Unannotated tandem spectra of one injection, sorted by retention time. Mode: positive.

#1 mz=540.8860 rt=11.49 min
tall (> 33 %): 200.9509	282.2775	283.2789. medium (8–33 %): 158.9644	256.2637	281.2947	284.2923	300.3065	311.2907. short (≤ 8 %): 64.9763	90.9758	226.9502	299.3018	312.2923.

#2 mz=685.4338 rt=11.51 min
tall (> 33 %): 685.4326. medium (8–33 %): 158.9624	216.9214	226.9508. short (≤ 8 %): 80.9473	90.9774	200.9488	218.9189	276.9773	326.9066	336.9285	352.8954	415.0235	683.4326.

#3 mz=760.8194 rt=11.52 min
tall (> 33 %): 216.9211	226.9502. medium (8–33 %): 158.9637	200.9510	218.9182	352.8966	362.9234	420.8826	422.8789. short (≤ 8 %): 90.9759	284.9083	294.9357	354.8930	430.9150.

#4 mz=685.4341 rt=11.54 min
tall (> 33 %): 685.4323. medium (8–33 %): 158.9636	216.9213	226.9504. short (≤ 8 %): 90.9774	140.0691	200.9492	218.9182	227.9543	336.9307	410.8505	681.4695.

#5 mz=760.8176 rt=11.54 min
tall (> 33 %): 216.9227	226.9500. medium (8–33 %): 158.9631	200.9512	218.9187	352.8938	354.8958	362.9202	420.8837. short (≤ 8 %): 90.9764	227.9536	294.9405	422.8792	430.9124.

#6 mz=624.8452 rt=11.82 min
tall (> 33 %): 622.0264. medium (8–33 %): 158.9631	216.9218	226.9501	540.0074	623.0295. short (≤ 8 %): 90.9765	200.9511	218.9200	393.9700	413.9734	475.9900	477.9882	558.0140.

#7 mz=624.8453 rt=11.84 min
tall (> 33 %): 622.0267. medium (8–33 %): 158.9635	216.9220	226.9499	540.0041	623.0300. short (≤ 8 %): 90.9772	200.9528	218.9203	393.9702	475.9973	477.9881	558.0190.

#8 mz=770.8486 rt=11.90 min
tall (> 33 %): 226.9503. medium (8–33 %): 158.9629	362.9254	430.9113. short (≤ 8 %): 90.9777	227.9549	228.9535	294.9379	498.9016.

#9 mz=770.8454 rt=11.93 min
tall (> 33 %): 226.9506. medium (8–33 %): 158.9631	294.9364	362.9244	430.9113. short (≤ 8 %): 90.9775	227.9549	363.9322	498.8993.

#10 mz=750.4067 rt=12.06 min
tall (> 33 %): 709.3797	710.3831	711.3804. medium (8–33 %): 712.3815. short (≤ 8 %): 158.9628	216.9220	226.9519	713.3870.

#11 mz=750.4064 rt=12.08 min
tall (> 33 %): 709.3789	710.3838	711.3811. medium (8–33 %): 712.3801. short (≤ 8 %): 158.9627	216.9219	226.9499	713.3812.

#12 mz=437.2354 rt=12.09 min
tall (> 33 %): 437.2363. medium (8–33 %): 184.8881. short (≤ 8 %): 371.1574	435.2264.

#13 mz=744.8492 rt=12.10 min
tall (> 33 %): 200.9511	709.3803. medium (8–33 %): 216.9211	226.9507	336.9256	404.9144. short (≤ 8 %): 64.9773	158.9632	201.9539	232.9110	243.9420	268.9366	305.1651	472.8974.

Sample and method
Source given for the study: Marine Sediment
Instrument: impact
This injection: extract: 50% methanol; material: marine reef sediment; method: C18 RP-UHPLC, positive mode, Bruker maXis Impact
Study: SEED Sediment Samples Dec 2018
Repository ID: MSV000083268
